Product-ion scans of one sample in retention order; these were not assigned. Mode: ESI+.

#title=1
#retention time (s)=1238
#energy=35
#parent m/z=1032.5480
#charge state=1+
No.|Product m/z|Int.
1|900.451|100
2|870.548|60
3|1014.506|47
4|901.439|36
5|576.426|31
6|414.395|17
7|1015.474|14
8|871.615|13
9|396.422|8
10|738.506|7
//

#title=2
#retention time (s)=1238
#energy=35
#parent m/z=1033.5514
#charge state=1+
No.|Product m/z|Int.
1|901.579|100
2|1015.491|76
3|871.438|67
4|900.924|34
5|902.522|24
6|577.531|23
7|414.413|14
8|1016.537|14
9|576.604|13
10|415.343|12
//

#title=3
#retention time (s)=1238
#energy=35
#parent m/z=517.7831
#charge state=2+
No.|Product m/z|Int.
1|293.151|100
2|279.366|68
3|499.338|36
4|222.031|19
5|208.162|13
6|165.093|4
7|500.438|4
8|367.339|3
9|355.261|3
10|406.813|2
//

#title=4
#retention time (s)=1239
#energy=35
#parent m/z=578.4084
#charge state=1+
No.|Product m/z|Int.
1|560.423|100
2|255.312|15
3|561.423|3
4|273.200|2
5|415.470|1
6|416.477|1
7|398.369|1
8|435.190|1
//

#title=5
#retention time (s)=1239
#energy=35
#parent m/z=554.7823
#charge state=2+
No.|Product m/z|Int.
1|632.796|100
2|576.276|86
3|702.421|81
4|536.379|75
5|538.338|64
6|500.045|55
7|690.378|54
8|622.809|47
9|537.499|46
10|542.625|46
//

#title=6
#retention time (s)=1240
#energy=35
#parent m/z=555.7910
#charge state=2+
No.|Product m/z|Int.
1|636.423|100
2|537.734|37
3|394.372|36
4|294.892|12
5|676.575|12
6|324.979|11
7|474.315|11
8|423.219|8
9|456.756|7
10|576.637|7
//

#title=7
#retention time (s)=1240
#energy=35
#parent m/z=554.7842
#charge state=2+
No.|Product m/z|Int.
1|542.827|100
2|538.283|94
3|536.233|90
4|495.037|87
5|630.879|74
6|766.109|61
7|692.029|58
8|423.093|58
9|461.244|46
10|622.064|42
//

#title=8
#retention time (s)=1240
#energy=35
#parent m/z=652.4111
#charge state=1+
No.|Product m/z|Int.
1|592.385|100
2|574.398|10
3|634.300|7
4|545.365|7
5|435.309|1
//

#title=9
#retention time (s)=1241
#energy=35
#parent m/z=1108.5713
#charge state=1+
No.|Product m/z|Int.
1|1048.472|100
2|1090.549|9
3|1030.432|8
4|1001.414|3
5|412.369|2
6|430.449|1
//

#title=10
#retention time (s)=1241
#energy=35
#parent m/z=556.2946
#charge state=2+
No.|Product m/z|Int.
1|377.706|100
2|394.420|66
3|357.600|30
4|1092.426|23
5|541.027|23
6|511.632|16
7|395.339|15
8|530.314|15
9|543.954|13
10|526.298|9
//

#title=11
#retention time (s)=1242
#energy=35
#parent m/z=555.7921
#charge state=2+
No.|Product m/z|Int.
1|394.335|100
2|636.595|65
3|523.866|60
4|543.901|58
5|538.267|57
6|503.790|32
7|376.466|28
8|529.553|26
9|423.067|22
10|541.370|17
//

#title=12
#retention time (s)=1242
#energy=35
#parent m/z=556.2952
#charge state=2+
No.|Product m/z|Int.
1|377.693|100
2|357.604|51
3|543.716|30
4|1092.513|29
5|394.350|23
6|636.344|15
7|536.626|8
8|535.963|7
9|541.153|7
10|529.703|7
//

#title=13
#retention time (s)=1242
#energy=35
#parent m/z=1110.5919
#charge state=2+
No.|Product m/z|Int.
1|1092.344|100
2|1050.492|39
3|1049.502|32
4|1032.503|14
5|1031.660|7
6|1048.763|5
7|474.227|2
8|1003.497|1
//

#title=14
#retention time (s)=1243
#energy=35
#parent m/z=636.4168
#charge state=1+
No.|Product m/z|Int.
1|576.422|100
2|547.297|10
3|618.404|4
4|435.241|3
//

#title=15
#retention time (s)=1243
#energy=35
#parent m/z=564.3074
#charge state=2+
No.|Product m/z|Int.
1|817.320|100
2|620.980|79
3|476.583|71
4|546.427|69
5|534.518|69
6|383.232|68
7|547.254|57
8|490.393|52
9|479.437|47
10|904.870|46
//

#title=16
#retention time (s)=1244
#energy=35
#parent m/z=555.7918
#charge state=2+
No.|Product m/z|Int.
1|636.398|100
2|543.671|95
3|509.726|41
4|394.409|25
5|538.304|24
6|294.810|21
7|523.645|20
8|515.751|16
9|537.607|11
10|423.129|9
//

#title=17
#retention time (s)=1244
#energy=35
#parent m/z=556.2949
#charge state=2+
No.|Product m/z|Int.
1|377.722|100
2|357.615|49
3|530.026|25
4|637.231|25
5|636.300|22
6|544.011|20
7|1092.470|16
8|394.349|14
9|516.213|13
10|517.864|12
//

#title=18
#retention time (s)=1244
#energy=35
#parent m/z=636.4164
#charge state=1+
No.|Product m/z|Int.
1|576.360|100
2|547.297|10
3|618.413|4
4|435.244|3
5|558.477|1
//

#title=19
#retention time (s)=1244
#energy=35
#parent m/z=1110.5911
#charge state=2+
No.|Product m/z|Int.
1|1092.554|100
2|1050.437|32
3|1091.912|18
4|1032.555|15
5|1049.484|15
6|1048.539|3
7|1031.769|3
8|474.416|2
//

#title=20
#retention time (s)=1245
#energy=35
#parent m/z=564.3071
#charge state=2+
No.|Product m/z|Int.
1|537.107|100
2|520.369|53
3|256.154|51
4|545.940|49
5|505.707|48
6|255.398|48
7|1096.718|43
8|519.234|36
9|485.285|36
10|376.348|36
//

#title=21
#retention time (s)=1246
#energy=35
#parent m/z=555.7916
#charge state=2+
No.|Product m/z|Int.
1|636.474|100
2|538.345|58
3|537.174|56
4|394.472|50
5|526.588|25
6|453.043|19
7|435.241|18
8|324.989|17
9|251.020|15
10|407.305|15
//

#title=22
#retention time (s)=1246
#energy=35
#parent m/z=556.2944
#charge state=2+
No.|Product m/z|Int.
1|425.201|100
2|541.059|68
3|520.398|61
4|504.885|56
5|394.411|54
6|538.064|53
7|229.151|42
8|636.636|42
9|509.633|39
10|426.701|37
//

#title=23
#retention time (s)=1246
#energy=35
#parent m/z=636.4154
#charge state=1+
No.|Product m/z|Int.
1|576.363|100
2|547.227|10
3|618.376|5
4|435.348|3
5|558.471|1
//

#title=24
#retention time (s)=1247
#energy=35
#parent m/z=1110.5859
No.|Product m/z|Int.
1|1050.358|100
2|1092.495|34
3|1032.515|16
4|1052.617|7
5|1003.268|2
6|1048.546|2
7|1051.446|2
8|604.621|1
9|545.308|1
10|1082.685|1
//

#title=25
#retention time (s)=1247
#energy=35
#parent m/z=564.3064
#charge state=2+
No.|Product m/z|Int.
1|534.806|100
2|402.433|34
3|546.238|26
4|669.456|26
5|399.367|22
6|477.000|22
7|442.955|22
8|976.402|20
9|604.900|20
10|512.513|14
//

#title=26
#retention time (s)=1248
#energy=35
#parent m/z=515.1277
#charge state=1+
No.|Product m/z|Int.
1|450.201|100
2|497.327|84
3|505.841|79
4|377.972|72
5|496.499|70
6|390.254|60
7|434.245|54
8|445.974|54
9|433.108|52
10|380.777|51
//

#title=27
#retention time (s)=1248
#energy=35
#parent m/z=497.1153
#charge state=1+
No.|Product m/z|Int.
1|479.117|100
2|460.952|78
3|478.459|40
4|443.111|22
5|357.165|21
6|249.098|8
7|488.842|7
8|338.865|6
9|189.076|4
10|285.132|4
//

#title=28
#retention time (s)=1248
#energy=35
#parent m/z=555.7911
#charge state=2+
No.|Product m/z|Int.
1|636.496|100
2|538.215|88
3|537.252|45
4|348.620|30
5|474.386|26
6|374.808|25
7|452.176|22
8|543.103|21
9|578.738|20
10|394.381|18
//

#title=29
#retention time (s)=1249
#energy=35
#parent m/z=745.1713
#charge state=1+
No.|Product m/z|Int.
1|726.854|100
2|722.940|54
3|709.006|46
4|713.226|40
5|712.010|35
6|361.050|33
7|583.223|31
8|460.900|27
9|256.194|23
10|360.121|19
//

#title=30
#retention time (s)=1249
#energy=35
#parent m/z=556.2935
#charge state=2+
No.|Product m/z|Int.
1|538.167|100
2|666.024|80
3|539.536|58
4|540.552|51
5|526.822|44
6|376.454|41
7|640.815|32
8|394.413|30
9|324.200|28
10|322.055|26
//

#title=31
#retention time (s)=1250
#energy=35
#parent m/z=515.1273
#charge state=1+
No.|Product m/z|Int.
1|497.285|100
2|450.193|64
3|224.074|48
4|471.338|42
5|477.436|32
6|424.072|29
7|505.783|28
8|498.163|25
9|334.110|25
10|367.058|25
//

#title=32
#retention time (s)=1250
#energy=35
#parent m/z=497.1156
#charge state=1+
No.|Product m/z|Int.
1|478.945|100
2|461.038|37
3|356.981|16
4|231.045|14
5|442.904|13
6|489.243|13
7|321.285|8
8|338.996|7
9|480.159|6
10|213.050|5
//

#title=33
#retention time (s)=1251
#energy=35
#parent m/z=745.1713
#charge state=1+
No.|Product m/z|Int.
1|726.997|100
2|461.148|57
3|690.925|52
4|712.187|48
5|360.187|33
6|708.700|32
7|713.435|23
8|726.354|21
9|695.314|20
10|478.925|20
//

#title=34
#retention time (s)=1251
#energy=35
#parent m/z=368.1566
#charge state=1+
No.|Product m/z|Int.
1|248.988|100
2|230.935|79
3|265.984|56
4|248.228|52
5|127.064|31
6|333.108|13
7|230.285|13
8|213.144|10
9|145.061|7
10|105.082|7
//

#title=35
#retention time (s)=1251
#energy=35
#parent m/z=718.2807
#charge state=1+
No.|Product m/z|Int.
1|542.980|100
2|667.388|16
3|396.238|16
4|585.313|14
5|700.535|14
6|325.728|14
7|574.243|14
8|506.280|13
9|543.774|9
10|537.823|9
//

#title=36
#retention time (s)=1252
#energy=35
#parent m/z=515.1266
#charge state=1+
No.|Product m/z|Int.
1|496.423|100
2|471.108|72
3|497.412|71
4|468.275|69
5|264.221|62
6|450.226|57
7|367.346|56
8|440.217|43
9|285.243|41
10|442.946|39
//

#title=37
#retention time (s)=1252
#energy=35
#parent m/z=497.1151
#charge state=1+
No.|Product m/z|Int.
1|478.878|100
2|461.009|27
3|231.259|12
4|442.492|9
5|213.188|8
6|443.156|8
7|441.214|8
8|424.872|8
9|453.139|6
10|339.131|5
//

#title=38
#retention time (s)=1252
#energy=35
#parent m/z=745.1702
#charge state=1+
No.|Product m/z|Int.
1|726.919|100
2|360.200|66
3|691.040|60
4|712.316|47
5|274.064|41
6|713.177|39
7|569.270|31
8|708.777|29
9|478.478|28
10|685.389|28
//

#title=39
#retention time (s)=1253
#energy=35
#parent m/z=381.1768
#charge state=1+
No.|Product m/z|Int.
1|312.976|100
2|311.981|26
3|363.019|5
4|363.730|1
//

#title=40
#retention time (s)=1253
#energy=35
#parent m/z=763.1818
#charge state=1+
No.|Product m/z|Int.
1|588.150|100
2|640.899|73
3|601.139|50
4|660.264|47
5|730.239|47
6|478.936|42
7|283.265|41
8|416.228|40
9|562.248|33
10|400.404|32
//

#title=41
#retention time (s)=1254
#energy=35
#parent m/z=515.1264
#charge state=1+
No.|Product m/z|Int.
1|367.233|100
2|450.245|57
3|428.932|38
4|505.885|31
5|498.071|31
6|255.188|29
7|347.003|29
8|468.315|28
9|335.273|27
10|456.120|26
//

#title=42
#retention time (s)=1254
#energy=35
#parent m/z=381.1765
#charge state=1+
No.|Product m/z|Int.
1|313.035|100
2|311.966|29
3|363.050|12
4|345.094|5
5|362.392|3
//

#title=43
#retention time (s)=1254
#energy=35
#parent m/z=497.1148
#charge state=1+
No.|Product m/z|Int.
1|479.046|100
2|461.000|61
3|469.145|27
4|213.091|20
5|366.306|13
6|231.186|13
7|443.290|10
8|249.117|7
9|165.162|6
10|273.119|6
//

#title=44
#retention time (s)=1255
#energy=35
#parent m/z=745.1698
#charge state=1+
No.|Product m/z|Int.
1|712.286|100
2|583.542|68
3|729.053|64
4|709.051|53
5|459.764|51
6|727.082|51
7|681.147|51
8|726.473|48
9|306.293|39
10|728.037|39
//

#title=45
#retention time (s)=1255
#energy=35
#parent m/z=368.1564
No.|Product m/z|Int.
1|248.982|100
2|231.098|73
3|266.130|67
4|248.179|54
5|314.802|37
6|126.958|28
7|350.197|20
8|332.833|15
9|105.063|13
10|314.166|11
//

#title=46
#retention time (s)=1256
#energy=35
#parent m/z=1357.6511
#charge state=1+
No.|Product m/z|Int.
1|1058.337|100
2|397.049|65
3|996.861|15
//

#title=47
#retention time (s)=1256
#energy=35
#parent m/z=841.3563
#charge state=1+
No.|Product m/z|Int.
1|809.298|100
2|647.172|47
3|684.139|36
4|652.244|31
5|679.174|29
6|626.224|23
7|791.145|12
8|669.989|10
9|643.198|7
10|629.314|7
//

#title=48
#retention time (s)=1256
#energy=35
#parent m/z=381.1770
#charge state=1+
No.|Product m/z|Int.
1|312.994|100
2|312.044|34
3|363.134|2
//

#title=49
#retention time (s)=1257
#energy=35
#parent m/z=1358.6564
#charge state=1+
No.|Product m/z|Int.
1|1153.588|100
2|1045.476|35
//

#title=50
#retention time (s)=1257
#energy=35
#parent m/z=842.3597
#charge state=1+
No.|Product m/z|Int.
1|810.253|100
2|648.242|44
3|685.290|26
4|653.195|24
5|680.275|23
6|627.289|19
7|792.150|13
8|684.376|10
9|647.181|10
10|754.485|9
//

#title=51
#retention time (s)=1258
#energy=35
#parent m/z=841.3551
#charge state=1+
No.|Product m/z|Int.
1|809.162|100
2|647.296|49
3|679.112|35
4|684.264|34
5|652.157|30
6|626.210|19
7|791.208|11
8|670.107|8
9|629.227|7
10|522.128|7
//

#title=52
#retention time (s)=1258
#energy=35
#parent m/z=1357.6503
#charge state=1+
No.|Product m/z|Int.
1|577.497|100
2|1177.969|62
3|413.362|44
4|739.317|14
//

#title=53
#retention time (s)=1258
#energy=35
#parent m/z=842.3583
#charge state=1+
No.|Product m/z|Int.
1|810.321|100
2|648.270|47
3|680.158|30
4|685.200|30
5|653.216|27
6|627.254|17
7|754.372|15
8|647.299|13
9|809.645|11
10|792.079|9
//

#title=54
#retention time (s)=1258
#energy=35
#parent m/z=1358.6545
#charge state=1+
No.|Product m/z|Int.
1|1196.540|100
//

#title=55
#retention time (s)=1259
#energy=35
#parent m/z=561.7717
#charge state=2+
No.|Product m/z|Int.
1|399.381|100
2|465.220|91
3|381.384|54
4|543.016|51
5|474.585|44
6|475.385|39
7|400.156|34
8|530.759|33
9|533.507|32
10|337.311|31
//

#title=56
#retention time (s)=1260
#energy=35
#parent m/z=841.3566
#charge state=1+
No.|Product m/z|Int.
1|809.291|100
2|647.151|52
3|679.155|44
4|684.198|33
5|652.282|27
6|626.264|20
7|791.283|12
8|643.159|8
9|670.061|7
10|629.138|7
//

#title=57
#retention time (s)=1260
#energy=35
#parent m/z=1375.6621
No.|Product m/z|Int.
1|1308.856|100
2|1316.489|31
3|860.023|13
//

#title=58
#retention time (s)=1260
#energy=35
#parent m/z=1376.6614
No.|Product m/z|Int.
1|596.012|100
//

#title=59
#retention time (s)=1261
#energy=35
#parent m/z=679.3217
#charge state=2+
No.|Product m/z|Int.
1|647.264|100
2|522.231|33
3|464.260|17
4|629.145|13
5|490.170|12
6|508.179|7
7|643.181|7
8|611.189|6
9|401.256|5
10|603.153|5
//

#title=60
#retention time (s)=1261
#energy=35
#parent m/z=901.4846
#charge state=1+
No.|Product m/z|Int.
1|577.323|100
2|415.441|96
3|739.321|39
4|397.332|31
5|883.538|28
6|559.472|13
7|576.711|10
8|721.309|7
9|619.271|6
10|882.585|5
//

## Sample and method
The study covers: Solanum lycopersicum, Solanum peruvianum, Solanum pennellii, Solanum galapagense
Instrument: LTQ-FT (Thermo Fisher Scientific)
Sample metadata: organism: Solanum galapagense; cultivar: LA1408; tissue: fruit
Study: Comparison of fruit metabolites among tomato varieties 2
